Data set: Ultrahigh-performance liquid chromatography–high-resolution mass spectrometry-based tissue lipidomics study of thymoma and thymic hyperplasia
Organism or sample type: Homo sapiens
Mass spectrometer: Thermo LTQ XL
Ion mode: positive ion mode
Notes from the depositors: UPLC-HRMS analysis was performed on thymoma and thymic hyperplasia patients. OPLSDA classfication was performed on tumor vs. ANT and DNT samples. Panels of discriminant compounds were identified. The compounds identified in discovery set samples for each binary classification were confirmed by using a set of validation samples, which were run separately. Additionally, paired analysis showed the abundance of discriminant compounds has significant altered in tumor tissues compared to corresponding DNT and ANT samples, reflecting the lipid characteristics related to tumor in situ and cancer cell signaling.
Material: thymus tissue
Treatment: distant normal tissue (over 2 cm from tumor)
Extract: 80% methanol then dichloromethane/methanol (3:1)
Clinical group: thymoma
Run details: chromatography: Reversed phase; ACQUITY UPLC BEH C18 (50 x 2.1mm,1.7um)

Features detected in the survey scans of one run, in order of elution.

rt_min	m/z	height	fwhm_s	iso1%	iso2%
13.95	668.593	1.4e4	12	34	-
13.95	691.670	1.3e4	10	51	-
13.95	196.920	6.6e3	14	-	-
13.95	1029.954	5.7e3	9	86	-
13.95	616.562	4.8e3	9	-	-
13.97	790.631	2.0e4	13	52	21
13.97	647.458	2.0e4	11	36	-
13.97	857.630	1.3e4	15	56	-
13.97	946.716	1.3e4	7	62	-
13.97	413.311	1.0e4	8	48	-
13.97	799.819	5.1e3	26	-	-
13.97	855.644	4.2e3	9	-	-
13.97	618.412	4.1e3	17	-	-
13.99	384.323	1.1e4	44	-	-
13.99	199.956	1.0e4	10	-	-
13.99	871.619	6.5e3	13	58	-
13.99	1051.935	5.1e3	10	-	-
14.00	816.646	2.7e4	19	39	17
14.00	787.728	8.6e3	14	53	-
14.00	787.613	8.3e3	9	-	-
14.00	458.439	5.9e3	32	-	-
14.00	628.599	5.3e3	16	-	-
14.00	721.681	5.0e3	39	-	-
14.00	384.390	4.7e3	15	-	-
14.00	787.769	4.3e3	7	-	-
14.02	429.451	6.8e3	7	-	-
14.03	384.336	3.1e4	11	33	-
14.03	787.643	2.1e4	10	-	-
14.03	839.700	1.4e4	13	-	-
14.03	429.368	1.1e4	11	-	-
14.03	732.579	8.4e3	15	-	-
14.03	385.362	6.6e3	45	-	-
14.03	791.675	6.0e3	17	-	-
14.03	787.578	5.4e3	11	-	-
14.03	429.386	5.3e3	17	-	-
14.05	429.396	1.2e4	23	-	-
14.05	199.957	8.8e3	6	-	-
14.05	789.635	6.6e3	18	-	-
14.05	429.374	6.5e3	26	-	-
14.05	1025.917	5.4e3	8	103	-
14.05	406.338	4.4e3	18	-	-
14.05	471.415	4.0e3	22	-	-
14.07	602.586	7.6e3	8	-	-
14.07	384.301	5.8e3	9	-	-
14.07	1003.936	4.8e3	12	-	-
14.07	1109.775	4.6e3	15	-	-
14.08	198.086	1.5e4	18	-	-
14.08	642.578	1.3e4	10	51	-
14.08	665.655	1.2e4	10	53	-
14.08	429.465	7.1e3	19	-	-
14.08	848.696	4.5e3	16	-	-
14.10	572.441	1.4e4	58	37	-
14.10	813.733	7.9e3	36	-	-
14.10	769.694	6.5e3	28	-	-
14.10	840.702	6.3e3	17	-	-
14.10	237.112	5.4e3	42	-	-
14.10	471.451	4.9e3	71	-	-
14.10	139.058	4.7e3	74	-	-
14.10	966.294	4.7e3	17	-	-
14.11	384.366	1.1e4	16	-	-
14.13	457.399	7.7e3	13	-	-
14.13	817.664	4.1e3	11	-	-
14.15	199.959	9.1e3	9	-	-
14.15	429.422	8.9e3	30	-	-
14.15	384.384	6.0e3	17	-	-
14.15	814.644	5.6e3	6	-	-
14.15	265.008	5.2e3	43	-	-
14.15	799.827	5.1e3	5	-	-
14.15	339.336	4.8e3	19	-	-
14.15	442.399	4.8e3	53	-	-
14.15	814.724	4.7e3	22	-	-
14.15	455.420	4.7e3	81	-	-
14.15	813.738	4.5e3	7	-	-
14.15	137.107	4.3e3	16	-	-
14.16	901.668	5.4e3	8	72	-
14.16	384.306	4.9e3	14	-	-
14.18	368.425	9.1e3	29	-	-
14.18	384.311	5.8e3	29	-	-
14.18	814.714	5.3e3	6	-	-
14.18	813.610	4.2e3	31	-	-
14.19	896.711	3.6e4	9	51	18
14.19	924.742	1.1e4	8	78	-
14.19	786.611	4.5e3	19	-	-
14.21	338.331	1.7e4	5	-	-
14.21	891.883	8.6e3	8	61	-
14.21	783.608	5.0e3	23	-	-
14.23	198.082	1.3e4	11	-	-
14.23	102.126	8.7e3	11	-	-
14.23	488.393	7.4e3	27	-	-
14.23	355.368	4.9e3	36	-	-
14.23	406.318	4.0e3	18	-	-
14.24	810.679	1.5e4	8	37	17
14.24	338.335	9.6e3	8	-	-
14.24	775.603	8.9e3	15	32	-
14.24	187.047	4.1e3	35	-	-
14.26	338.322	5.8e3	10	-	-
14.26	618.427	4.3e3	17	-	-
14.26	788.713	4.1e3	13	-	-
14.26	294.982	4.0e3	10	-	-
14.27	675.675	2.3e4	31	50	-
